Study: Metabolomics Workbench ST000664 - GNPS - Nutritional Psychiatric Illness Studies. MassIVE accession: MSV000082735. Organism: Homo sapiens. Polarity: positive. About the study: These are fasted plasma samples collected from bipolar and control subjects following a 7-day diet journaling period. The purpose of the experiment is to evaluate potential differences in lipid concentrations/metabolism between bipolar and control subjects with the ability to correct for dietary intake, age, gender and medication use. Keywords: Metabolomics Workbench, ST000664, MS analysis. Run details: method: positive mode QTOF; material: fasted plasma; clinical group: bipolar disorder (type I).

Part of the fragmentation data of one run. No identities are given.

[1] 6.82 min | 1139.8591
'761.5820': 24; '760.5822': 100; '759.5674': 8; '758.5660': 13; '184.0727': 10

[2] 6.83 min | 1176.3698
'1176.3564': 87; '834.5992': 14; '833.5685': 5; '832.5882': 23; '810.5937': 13; '798.6003': 16; '797.6384': 5; '797.5928': 5;
'796.6115': 17; '796.5770': 6; '795.6065': 29; '794.6027': 19; '784.5947': 5; '784.5609': 4; '783.5649': 7; '782.5606': 38;
'763.5946': 5; '762.5889': 17; '761.5898': 31; '760.5826': 100; '758.5721': 12; '184.0731': 16

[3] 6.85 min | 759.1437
'185.0762': 10; '184.0733': 100

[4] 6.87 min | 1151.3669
'1151.3599': 36; '783.5712': 10; '782.5646': 100; '761.5872': 15; '760.5804': 91; '745.5898': 4; '723.4828': 8; '184.0739': 10

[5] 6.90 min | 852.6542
'852.6543': 14; '794.6036': 100; '184.0746': 12

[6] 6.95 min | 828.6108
'828.6046': 100; '811.6024': 3; '810.5964': 9; '770.6022': 31; '184.0731': 20

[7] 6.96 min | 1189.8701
'1189.8752': 45; '833.5811': 11; '832.6177': 4; '832.5831': 18; '811.5994': 30; '810.5964': 60; '809.5867': 17; '808.5799': 65;
'788.6023': 15; '787.6033': 52; '786.5985': 100; '783.5656': 14; '782.5657': 30; '772.5919': 15; '771.6048': 29; '770.6016': 20;
'761.5844': 13; '760.5850': 23; '748.5923': 5; '184.0742': 22

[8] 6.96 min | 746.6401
'728.6122': 5; '605.5385': 41; '604.5383': 5; '185.0767': 14; '184.0734': 100

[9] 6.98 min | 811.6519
'808.9939': 16; '185.0763': 40; '184.0734': 100; '125.0005': 7

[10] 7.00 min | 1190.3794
'1190.3818': 30; '810.6011': 5; '809.5812': 9; '808.5795': 100; '787.6030': 12; '786.5975': 83; '749.5114': 7; '184.0740': 7

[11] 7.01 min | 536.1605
'536.1660': 100; '519.1429': 22; '503.1088': 38; '415.0320': 23; '341.0188': 11; '326.9653': 12; '299.0654': 10; '281.0516': 91;
'265.0220': 7; '221.0861': 6; '149.0443': 5; '147.0648': 9

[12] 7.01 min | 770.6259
'629.5393': 100; '628.5363': 14; '627.5295': 10; '342.3069': 6; '184.0737': 39

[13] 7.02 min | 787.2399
'785.0758': 9; '185.0763': 22; '184.0735': 100; '125.0007': 8

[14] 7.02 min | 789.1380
'186.0782': 15; '185.0767': 31; '184.0739': 100

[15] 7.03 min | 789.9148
'787.0715': 5; '187.0809': 4; '186.0782': 32; '185.0767': 45; '184.0738': 100

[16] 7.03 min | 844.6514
'844.6501': 13; '786.5965': 100; '184.0737': 12

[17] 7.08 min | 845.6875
'787.6004': 100; '786.5980': 9; '184.0737': 11

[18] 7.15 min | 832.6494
'774.5983': 100; '773.5049': 14; '649.5139': 12; '184.0739': 14

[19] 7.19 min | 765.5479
'744.5741': 7; '624.5449': 25; '603.5294': 11; '580.5372': 100; '579.5228': 24; '405.2959': 9; '388.2905': 14; '387.2858': 8;
'378.2819': 14; '361.2695': 9; '327.2857': 5; '185.0791': 4; '184.0737': 20

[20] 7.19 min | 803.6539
'786.5917': 5; '745.5910': 100; '744.5866': 9; '184.0731': 29

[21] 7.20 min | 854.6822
'796.6174': 100; '184.0736': 10

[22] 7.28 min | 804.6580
'804.6529': 15; '746.6037': 100; '253.0891': 5; '184.0732': 15

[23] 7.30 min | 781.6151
'781.6147': 100; '722.5406': 23; '640.5681': 3; '598.5496': 14; '184.0733': 1

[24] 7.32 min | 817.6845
'817.6734': 27; '759.6334': 100; '759.5593': 9; '184.0740': 28

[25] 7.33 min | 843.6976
'843.6939': 14; '785.6487': 100; '785.5786': 13; '184.0739': 21

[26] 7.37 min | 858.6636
'858.6575': 28; '800.6153': 100; '184.0723': 12

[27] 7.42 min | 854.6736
'854.6650': 16; '796.6181': 100; '184.0734': 12

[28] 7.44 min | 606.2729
'604.3738': 6; '550.2547': 28; '494.1931': 18; '493.1923': 6; '438.1322': 6; '362.0988': 6; '361.0977': 8; '344.0886': 11;
'343.0859': 12; '336.1805': 72; '335.1773': 49; '298.1282': 13; '297.1245': 14; '280.1185': 82; '279.1153': 100; '272.2095': 35;
'271.2061': 29; '244.1785': 6; '243.1743': 5; '241.0633': 10; '224.0557': 19; '223.0523': 37; '216.1467': 12; '215.1429': 14;
'214.1673': 6; '213.1638': 6; '193.0410': 5; '159.0813': 6

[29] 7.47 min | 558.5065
'558.5098': 6; '541.4868': 4; '523.4698': 100; '313.2707': 12; '285.2417': 12

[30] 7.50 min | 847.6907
'789.6167': 100; '788.6146': 9; '184.0741': 11

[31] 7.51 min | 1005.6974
'1005.6921': 19; '811.6625': 100; '811.5862': 12; '810.5945': 4; '184.0736': 12

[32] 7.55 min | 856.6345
'856.6411': 100; '798.6301': 98; '797.6214': 5; '184.0724': 18

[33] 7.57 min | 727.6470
'727.6509': 100; '725.3196': 1; '710.6085': 3; '695.5783': 1; '669.2043': 2; '668.4653': 2; '565.5207': 1; '551.5056': 2;
'454.3467': 2; '425.3090': 2; '313.2730': 1; '253.0878': 1; '195.0385': 1; '60.0635': 1; '59.0633': 11

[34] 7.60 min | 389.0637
'389.0681': 7; '371.0548': 21; '195.0366': 100; '116.9684': 28

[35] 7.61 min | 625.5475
'567.3748': 60; '549.5255': 33; '431.1039': 23; '285.1827': 14; '285.1619': 33; '237.0845': 32; '237.0748': 9; '195.0463': 12;
'195.0347': 14; '59.0634': 100

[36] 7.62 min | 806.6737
'806.6720': 100; '748.6132': 14; '748.5617': 4; '747.5958': 2; '747.4903': 8; '665.5952': 4; '623.4975': 8; '601.5109': 2;
'185.0753': 3; '184.0735': 45; '146.9814': 2

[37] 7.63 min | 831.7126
'773.6472': 100; '184.0735': 38

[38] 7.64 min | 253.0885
'253.0911': 12; '195.0367': 100; '134.9792': 6; '116.9690': 68; '59.0636': 43

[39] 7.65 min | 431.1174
'237.0827': 100; '195.0364': 76; '134.9754': 7; '116.9680': 22

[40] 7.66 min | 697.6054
'697.6042': 100; '662.5849': 4; '615.4958': 43; '598.5909': 2; '582.5444': 5; '582.5207': 4; '59.0635': 11

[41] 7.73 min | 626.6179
'626.6173': 100; '433.0114': 1; '339.3003': 7; '286.1722': 7; '285.1681': 3; '262.2472': 2; '203.0910': 3; '195.0350': 6;
'153.0085': 2; '59.0639': 11

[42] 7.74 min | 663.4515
'663.4500': 100; '607.3868': 41; '551.3250': 36; '495.2614': 42; '439.2031': 13; '383.1395': 3

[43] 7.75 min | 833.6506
'833.6454': 100; '775.6387': 31; '774.6465': 1; '774.5692': 13; '650.5787': 9; '184.0730': 6

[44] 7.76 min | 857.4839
'857.4781': 30; '799.6628': 100; '195.0356': 18; '184.0730': 18

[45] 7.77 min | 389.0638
'389.0657': 9; '371.0545': 20; '195.0367': 100; '134.9804': 5; '116.9689': 28

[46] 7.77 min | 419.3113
'419.3147': 100; '410.3261': 21; '350.3020': 2; '314.9843': 9; '293.1778': 7; '217.0167': 5; '184.0849': 10; '162.9539': 11;
'149.0229': 20; '136.9255': 2; '127.1500': 5; '118.9236': 1; '85.1042': 10; '71.0882': 8; '57.0697': 2

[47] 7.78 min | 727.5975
'59.0690': 43; '59.0622': 100

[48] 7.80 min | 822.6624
'813.6845': 7; '809.6466': 66; '776.5910': 12; '764.6089': 24; '764.5864': 11; '763.5869': 27; '750.6046': 5; '750.5815': 9;
'652.6147': 8; '639.5920': 15; '626.5831': 9; '184.0738': 100

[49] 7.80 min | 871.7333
'871.7341': 13; '813.6804': 100; '184.0740': 19

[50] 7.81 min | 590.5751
'590.5699': 100; '448.9930': 2; '391.3362': 8; '195.1227': 33; '133.0864': 9; '59.0633': 1

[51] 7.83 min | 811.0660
'808.5840': 4; '787.6687': 7; '786.6257': 4; '752.5790': 8; '751.5774': 100; '750.5797': 16; '627.5869': 60; '626.5814': 25;
'184.0732': 30
